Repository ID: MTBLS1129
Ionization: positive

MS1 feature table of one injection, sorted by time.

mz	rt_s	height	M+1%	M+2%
147.035	151	4.0e3	-	-
293.191	151	3.9e3	-	-
174.077	152	4.1e3	-	-
523.235	152	1.7e4	78	-
765.368	152	1.4e4	83	-
392.676	152	1.3e4	38	-
392.929	152	1.2e4	-	-
126.990	152	4.6e3	-	-
300.190	152	4.3e3	-	-
166.086	152	7.7e3	-	-
560.254	153	7.3e3	93	-
396.873	153	6.3e3	64	-
820.902	153	6.3e3	90	-
130.158	153	5.2e3	-	-
327.200	153	2.4e4	16	-
344.226	153	1.7e4	15	-
218.974	153	4.5e3	-	-
365.156	153	4.0e3	-	-
500.264	154	1.1e4	54	-
600.117	154	9.5e3	-	-
600.317	154	9.3e3	-	-
599.914	154	6.5e3	-	-
500.097	154	5.3e3	-	-
600.516	154	5.1e3	-	-
218.977	154	4.6e3	-	-
236.073	154	4.2e3	-	-
500.437	154	8.1e3	-	-
547.758	154	7.5e3	61	-
184.002	155	1.1e4	-	-
358.197	155	2.2e4	-	-
257.975	155	4.8e3	-	-
326.206	155	4.5e3	-	-
583.278	156	4.3e3	-	-
269.079	156	9.1e3	-	-
144.101	156	8.9e3	-	-
212.089	156	7.4e3	-	-
135.044	156	6.4e3	-	-
538.425	156	4.7e3	-	-
753.392	156	4.1e3	-	-
660.632	156	3.1e4	-	-
661.059	156	2.7e4	-	-
770.568	156	2.6e4	124	-
791.740	156	2.3e4	65	-
771.067	156	2.2e4	-	-
679.641	156	2.0e4	-	-
950.491	156	1.8e4	-	-
661.207	156	1.6e4	-	-
594.684	156	1.6e4	-	-
950.690	156	1.5e4	-	-
578.430	156	1.5e4	-	-
798.400	156	1.5e4	-	-
578.181	156	1.3e4	54	-
660.486	156	1.3e4	31	-
578.558	156	1.2e4	-	-
798.235	156	1.2e4	104	-
594.066	156	1.1e4	-	-
661.346	156	1.0e4	-	-
695.073	156	9.8e3	-	-
684.494	156	9.7e3	-	-
924.674	156	9.1e3	-	-
924.878	156	8.9e3	-	-
695.363	156	8.6e3	-	-
924.474	156	8.6e3	26	-
834.083	156	8.4e3	-	-
279.092	156	7.0e3	21	-
627.996	156	6.7e3	-	-
621.949	156	6.5e3	-	-
925.075	156	6.4e3	-	-
627.830	156	6.4e3	-	-
958.076	156	6.2e3	-	-
777.061	156	6.2e3	-	-
776.886	156	5.2e3	124	-
684.774	156	5.2e3	-	-
715.066	156	4.9e3	64	-
578.804	156	4.8e3	-	-
938.683	156	4.6e3	-	-
713.080	156	4.4e3	-	-
713.218	156	4.4e3	-	-
538.285	156	4.4e3	-	-
684.916	156	4.3e3	-	-
626.193	156	4.1e3	-	-
799.066	156	4.0e3	-	-
753.192	156	3.9e3	-	-
777.391	156	3.9e3	-	-
594.436	156	3.3e4	-	-
828.756	156	3.3e4	-	-
834.415	156	3.1e4	-	-
594.186	156	2.7e4	55	-
678.785	156	2.7e4	33	-
594.565	156	2.6e4	-	-
993.303	156	2.5e4	34	-
670.923	156	2.5e4	-	-
671.067	156	2.4e4	-	-
834.249	156	2.2e4	133	-
834.746	156	2.2e4	-	-
782.576	156	2.1e4	-	-
715.360	156	2.1e4	-	-
715.501	156	2.0e4	-	-
950.292	156	1.8e4	13	-
670.781	156	1.8e4	-	-
